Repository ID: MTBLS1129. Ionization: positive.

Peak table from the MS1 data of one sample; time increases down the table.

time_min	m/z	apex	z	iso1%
3.97	628.652	3.6e4	-	-
3.97	507.114	3.4e4	-	-
3.97	629.885	3.1e4	-	-
3.97	623.890	3.0e4	-	-
3.97	506.914	3.0e4	-	-
3.97	832.831	2.9e4	3	139
3.97	508.108	2.5e4	-	-
3.97	507.907	2.4e4	-	-
3.97	507.317	2.2e4	-	-
3.97	506.128	2.1e4	-	-
3.97	625.130	1.9e4	-	-
3.97	503.711	1.9e4	-	-
3.97	623.636	1.8e4	-	-
3.97	505.925	1.5e4	-	-
3.97	503.509	1.5e4	-	-
3.97	631.612	1.3e4	2	67
3.97	834.487	1.3e4	3	96
3.97	502.720	1.2e4	-	-
3.97	631.864	1.2e4	1	38
3.97	615.373	1.2e4	-	-
3.97	503.911	1.1e4	-	-
3.97	509.105	1.1e4	-	-
3.97	502.517	1.0e4	-	-
3.97	836.135	9.9e3	3	107
3.97	507.519	8.8e3	-	-
3.97	644.875	8.4e3	-	-
3.97	502.922	7.9e3	-	-
3.97	507.686	7.1e3	-	-
3.97	624.412	6.5e3	-	-
3.98	630.634	5.4e4	-	-
3.98	630.379	4.2e4	2	78
3.98	640.895	3.2e4	-	-
3.98	516.711	3.0e4	-	-
3.98	636.135	1.6e4	-	-
3.98	633.114	1.0e4	2	76
3.98	506.326	1.0e4	-	-
3.98	508.890	9.3e3	-	-
3.98	517.315	8.3e3	-	-
3.98	645.368	7.8e3	-	-
3.98	633.366	7.7e3	-	-
3.98	506.710	7.5e3	-	-
3.98	615.626	7.3e3	-	-
3.98	208.943	6.6e3	-	-
3.98	847.207	6.4e3	-	-
3.98	638.904	8.9e4	2	94
3.98	640.145	8.2e4	2	101
3.98	515.921	5.0e4	-	-
3.98	641.639	4.9e4	-	-
3.98	641.389	4.5e4	2	79
3.98	639.658	4.3e4	-	-
3.98	515.720	4.3e4	-	-
3.98	845.858	4.2e4	3	132
3.98	847.513	3.5e4	3	122
3.98	516.915	3.4e4	1	39
3.98	516.123	2.9e4	-	-
3.98	514.932	2.8e4	-	-
3.98	517.114	2.2e4	-	-
3.98	514.732	2.1e4	-	-
3.98	512.514	2.1e4	-	-
3.98	512.315	2.0e4	-	-
3.98	511.526	1.8e4	-	-
3.98	635.145	1.8e4	-	-
3.98	515.133	1.7e4	-	-
3.98	849.167	1.4e4	3	118
3.98	626.379	1.4e4	-	-
3.98	512.715	1.3e4	-	-
3.98	642.618	1.3e4	2	84
3.98	642.867	1.2e4	2	48
3.98	786.597	1.2e4	-	-
3.98	511.325	1.2e4	-	-
3.98	642.137	1.1e4	-	-
3.98	516.323	1.1e4	-	-
3.98	516.494	9.3e3	-	-
3.98	515.513	8.7e3	-	-
3.98	517.493	5.7e3	-	-
3.99	651.148	8.6e4	2	91
3.99	524.725	6.7e4	-	-
3.99	524.929	4.8e4	-	-
3.99	651.901	3.6e4	-	-
3.99	645.904	3.3e4	-	-
3.99	523.937	3.2e4	-	-
3.99	634.896	2.5e4	-	-
3.99	525.128	2.2e4	-	-
3.99	645.652	2.0e4	2	91
3.99	647.145	1.9e4	-	-
3.99	521.522	1.5e4	-	-
3.99	637.383	1.1e4	-	-
3.99	850.815	1.1e4	3	121
3.99	517.700	1.1e4	-	-
3.99	647.394	1.0e4	-	-
3.99	511.726	9.0e3	-	-
3.99	644.118	8.9e3	-	-
3.99	656.374	8.1e3	-	-
3.99	515.332	7.6e3	-	-
3.99	518.095	7.5e3	-	-
3.99	526.298	7.3e3	-	-
3.99	646.619	5.9e3	-	-
3.99	524.527	5.9e4	-	-
3.99	652.644	5.6e4	-	-
3.99	525.718	5.1e4	-	-
3.99	860.535	4.8e4	3	134
3.99	652.395	4.8e4	2	78
3.99	523.739	4.2e4	-	-
3.99	650.666	4.2e4	-	-
3.99	525.521	4.1e4	-	-
3.99	862.187	3.7e4	3	131
3.99	523.534	3.3e4	-	-
3.99	521.318	3.0e4	1	45
3.99	520.331	2.4e4	-	-
3.99	521.119	2.3e4	-	-
3.99	653.876	2.0e4	-	-
3.99	865.487	1.8e4	3	115
3.99	863.840	1.8e4	3	107
3.99	520.131	1.8e4	-	-
3.99	653.625	1.6e4	2	57
3.99	520.533	1.4e4	-	-
3.99	526.121	1.1e4	-	-
3.99	522.112	1.1e4	-	-
3.99	272.933	9.9e3	-	-
3.99	525.297	9.7e3	-	-
3.99	522.521	8.7e3	-	-
3.99	530.702	6.1e3	-	-
3.99	147.035	5.6e3	-	-
4.00	534.527	7.3e4	-	-
4.00	532.543	6.8e4	-	-
4.00	663.649	6.6e4	-	-
4.00	533.734	6.0e4	-	-
4.00	534.327	5.6e4	-	-
4.00	663.398	5.2e4	2	78
4.00	661.670	4.9e4	-	-
4.00	534.725	4.9e4	-	-
4.00	532.741	4.8e4	-	-
4.00	876.866	4.5e4	3	140
4.00	662.909	3.9e4	-	-
4.00	656.910	3.5e4	-	-
4.00	530.325	2.6e4	-	-
4.00	880.165	2.4e4	-	-
4.00	878.513	2.3e4	3	106
4.00	529.338	2.2e4	-	-
4.00	880.832	2.1e4	-	-
4.00	657.162	2.1e4	-	-
4.00	534.105	1.7e4	-	-
4.00	655.127	1.4e4	2	62
4.00	657.897	1.4e4	-	-
4.00	664.152	1.3e4	-	-
4.00	538.511	1.3e4	-	-
4.00	535.105	1.1e4	-	-
4.00	529.704	9.4e3	-	-
4.00	637.642	8.7e3	-	-
4.00	655.373	8.4e3	-	-
4.00	657.627	6.5e3	-	-
4.00	869.871	6.2e3	-	-
4.00	536.103	6.1e3	-	-
4.00	535.906	6.0e3	-	-
4.00	533.328	8.0e4	-	-
4.00	889.887	6.5e4	3	141
4.00	541.551	6.3e4	-	-
4.00	672.677	5.7e4	-	-
4.00	543.126	5.6e4	-	-
4.00	875.207	5.1e4	3	148
4.00	891.539	5.1e4	3	125
4.00	673.915	4.9e4	-	-
4.00	532.338	4.3e4	-	-
4.00	542.739	4.0e4	-	-
4.00	895.174	3.7e4	-	-
4.00	537.940	3.5e4	-	-
4.00	667.916	3.5e4	-	-
4.00	538.730	3.3e4	-	-
4.00	533.932	3.1e4	-	-
4.00	529.139	2.9e4	-	-
4.00	537.739	2.8e4	-	-
4.00	668.168	2.6e4	-	-
4.00	675.158	2.1e4	-	-
4.00	893.187	2.0e4	3	140
4.00	648.396	1.9e4	-	-
4.00	664.882	1.6e4	-	-
4.00	666.385	1.6e4	1	63
4.00	668.889	1.5e4	-	-
4.00	665.132	1.4e4	-	-
4.00	536.308	1.2e4	-	-
4.00	665.879	1.1e4	-	-
4.00	539.507	8.8e3	-	-
4.00	531.906	7.4e3	-	-
4.00	668.631	7.1e3	-	-
4.00	882.513	7.1e3	-	-
4.01	543.332	8.2e4	-	-
4.01	674.657	8.0e4	-	-
4.01	674.405	6.1e4	2	87
4.01	684.922	5.2e4	-	-
4.01	547.532	3.6e4	-	-
4.01	675.892	2.6e4	1	59
4.01	546.545	2.6e4	-	-
4.01	895.507	2.5e4	-	-
4.01	675.641	2.2e4	2	70
4.01	543.736	2.2e4	-	-
4.01	677.393	2.1e4	-	-
4.01	299.102	2.0e4	-	-
4.01	679.893	1.7e4	-	-
4.01	533.127	1.7e4	-	-
4.01	543.910	1.3e4	-	-
4.01	548.310	1.0e4	-	-
4.01	679.642	9.6e3	-	-
4.02	551.937	8.1e4	-	-
4.02	549.951	8.0e4	-	-
4.02	685.664	7.9e4	-	-
4.02	550.357	6.6e4	-	-
4.02	560.350	6.4e4	-	-
4.02	904.558	6.1e4	3	151
4.02	552.338	5.9e4	-	-
4.02	683.682	5.8e4	-	-
4.02	906.213	4.8e4	3	131
4.02	547.732	4.7e4	-	-
4.02	546.746	4.5e4	-	-
4.02	552.916	3.6e4	-	-
4.02	689.924	3.4e4	-	-
4.02	688.397	3.3e4	-	-
4.02	553.132	3.3e4	-	-
4.02	909.514	3.3e4	3	105
4.02	550.552	3.1e4	-	-
4.02	686.896	2.7e4	-	-
4.02	678.670	2.5e4	-	-
4.02	677.142	2.5e4	2	72
4.02	907.865	2.3e4	3	127
4.02	686.643	2.3e4	2	87
4.02	551.714	1.8e4	-	-
4.02	556.116	1.4e4	-	-
4.02	557.114	1.1e4	-	-
4.03	561.143	9.1e4	-	-
4.03	919.237	7.7e4	3	145
4.03	696.422	7.2e4	2	87
4.03	920.890	6.2e4	3	137
4.03	555.554	5.4e4	-	-
4.03	565.148	5.2e4	-	-
4.03	559.359	5.0e4	-	-
4.03	561.936	5.0e4	-	-
4.03	699.147	4.9e4	2	56
4.03	924.523	4.4e4	-	-
4.03	678.924	3.9e4	-	-
4.03	688.145	3.6e4	2	67
4.03	697.901	3.5e4	-	-
4.03	561.342	3.4e4	-	-
4.03	698.899	3.1e4	2	138
4.03	697.652	3.0e4	2	75
4.03	922.541	2.9e4	3	118
4.03	550.739	2.6e4	-	-
4.03	697.171	2.5e4	-	-
4.03	687.895	2.4e4	-	-
4.03	573.730	2.1e4	-	-
4.03	564.923	2.1e4	-	-
4.03	565.920	1.7e4	-	-
4.03	553.317	1.7e4	-	-
4.03	563.722	1.6e4	-	-
4.03	700.401	1.2e4	-	-
4.03	562.319	1.2e4	-	-
4.03	569.156	9.0e4	-	-
4.03	933.914	8.6e4	3	151
4.03	707.428	7.8e4	2	85
4.03	705.696	7.8e4	-	-
4.03	565.346	7.3e4	1	58
4.03	573.159	7.3e4	-	-
4.03	564.357	6.9e4	-	-
4.03	706.936	6.8e4	-	-
4.03	710.156	6.7e4	2	46
4.03	935.562	6.7e4	3	133
4.03	565.548	5.5e4	-	-
4.03	700.936	5.4e4	-	-
4.03	564.558	5.0e4	-	-
4.03	710.406	4.8e4	1	34
4.03	939.200	4.7e4	-	-
4.03	570.930	4.0e4	-	-
4.03	937.550	3.9e4	-	-
4.03	557.540	3.6e4	-	-
4.03	556.742	3.5e4	-	-
4.03	939.532	3.4e4	-	-
4.03	708.178	2.9e4	-	-
4.03	554.139	2.8e4	-	-
4.03	937.883	2.7e4	-	-
4.03	700.682	2.6e4	2	118
4.03	570.325	2.4e4	1	55
4.03	572.728	2.2e4	-	-
4.03	571.522	1.9e4	-	-
4.03	567.122	1.4e4	-	-
4.04	949.250	9.1e4	-	-
4.04	576.973	8.1e4	-	-
4.04	717.941	7.7e4	-	-
4.04	574.352	6.8e4	-	-
4.04	570.741	6.4e4	-	-
4.04	950.234	6.1e4	3	152
4.04	578.952	5.1e4	-	-
4.04	949.589	4.7e4	-	-
4.04	570.529	4.5e4	-	-
4.04	711.940	4.3e4	-	-
4.04	720.906	4.3e4	1	48
4.04	719.915	4.2e4	-	-
4.04	582.335	4.1e4	-	-
4.04	708.907	3.7e4	-	-
4.04	953.539	3.7e4	3	118
4.04	574.931	3.6e4	1	57
4.04	578.156	3.6e4	-	-
4.04	582.532	3.3e4	-	-
4.04	708.657	3.3e4	2	90
4.04	569.322	3.0e4	-	-
4.04	713.181	3.0e4	-	-
4.04	951.895	2.4e4	3	146
4.04	571.128	2.3e4	-	-
4.04	574.725	1.9e4	-	-
4.04	716.704	9.1e4	-	-
4.04	718.434	7.8e4	2	89
4.04	579.346	6.1e4	-	-
4.04	573.363	5.8e4	-	-
4.04	581.762	5.6e4	-	-
4.04	721.419	5.4e4	-	-
4.04	581.535	3.8e4	-	-
4.04	719.664	3.5e4	2	86
4.04	562.944	3.5e4	-	-
4.04	579.132	3.4e4	-	-
4.04	712.194	3.1e4	-	-
4.04	724.438	2.7e4	-	-
4.04	692.420	2.7e4	-	-
4.04	580.330	2.6e4	-	-
4.04	579.931	2.4e4	-	-
4.04	966.565	2.3e4	3	145
4.04	712.912	2.1e4	-	-
4.04	576.129	1.9e4	-	-
4.04	714.155	1.5e4	-	-
4.05	728.948	9.0e4	-	-
4.05	587.760	8.1e4	-	-
4.05	729.437	8.0e4	2	104
4.05	582.758	7.9e4	-	-
4.05	963.265	7.6e4	3	158
4.05	732.166	6.4e4	2	59
4.05	722.950	6.1e4	-	-
4.05	964.919	5.8e4	3	140
4.05	732.421	5.6e4	1	45
4.05	721.168	5.1e4	2	82
4.05	588.538	4.9e4	-	-
4.05	730.922	4.3e4	2	49
4.05	591.336	4.3e4	-	-
4.05	575.354	4.2e4	-	-
4.05	586.935	3.9e4	-	-
4.05	730.673	3.6e4	2	92
4.05	587.937	3.5e4	-	-
4.05	590.336	3.4e4	-	-
4.05	968.215	3.1e4	3	140
4.05	592.335	2.9e4	-	-
4.05	724.172	2.9e4	-	-
4.05	589.138	2.8e4	-	-
4.05	588.736	2.6e4	-	-
4.05	584.736	2.5e4	-	-
4.05	488.634	1.9e4	-	-
4.05	588.353	8.2e4	-	-
4.05	739.953	7.8e4	2	112
4.05	977.938	7.7e4	3	150
4.05	582.166	6.3e4	-	-
4.05	743.176	5.5e4	2	61
4.05	577.151	5.5e4	-	-
4.05	590.570	5.1e4	-	-
4.05	743.427	4.8e4	-	-
4.05	571.750	4.7e4	-	-
4.05	592.541	4.7e4	1	55
4.05	983.228	4.1e4	-	-
4.05	600.141	3.8e4	-	-
4.05	741.676	3.8e4	2	85
4.05	741.198	3.7e4	-	-
4.05	741.928	3.6e4	-	-
4.05	597.542	3.0e4	-	-
4.05	734.927	2.7e4	-	-
4.05	593.338	2.3e4	-	-
4.05	584.934	2.2e4	-	-
4.05	730.423	1.8e4	-	-
4.06	597.154	9.2e4	-	-
4.06	583.955	8.7e4	-	-
4.06	992.609	8.1e4	3	144
4.06	600.367	8.1e4	-	-
4.06	740.942	7.8e4	-	-
4.06	596.942	7.6e4	-	-
4.06	591.963	7.1e4	-	-
4.06	979.589	6.4e4	3	139
4.06	597.342	5.9e4	-	-
4.06	580.558	5.8e4	-	-
4.06	589.559	4.8e4	-	-
4.06	606.147	4.7e4	-	-
4.06	499.632	4.7e4	-	-
4.06	599.144	4.7e4	-	-
4.06	607.946	4.6e4	-	-
4.06	605.743	4.5e4	-	-
4.06	604.572	4.2e4	-	-
4.06	754.185	4.2e4	2	73
4.06	596.742	4.1e4	-	-
4.06	734.206	4.0e4	-	-
4.06	608.946	3.9e4	-	-
4.06	507.309	3.6e4	-	-
4.06	601.143	3.1e4	1	55
4.06	998.234	2.9e4	-	-
4.06	593.742	2.7e4	-	-
4.06	745.928	2.1e4	-	-
4.06	491.633	2.1e4	-	-
4.06	601.942	1.7e4	-	-
4.06	599.776	9.0e4	-	-
4.06	600.769	7.7e4	-	-
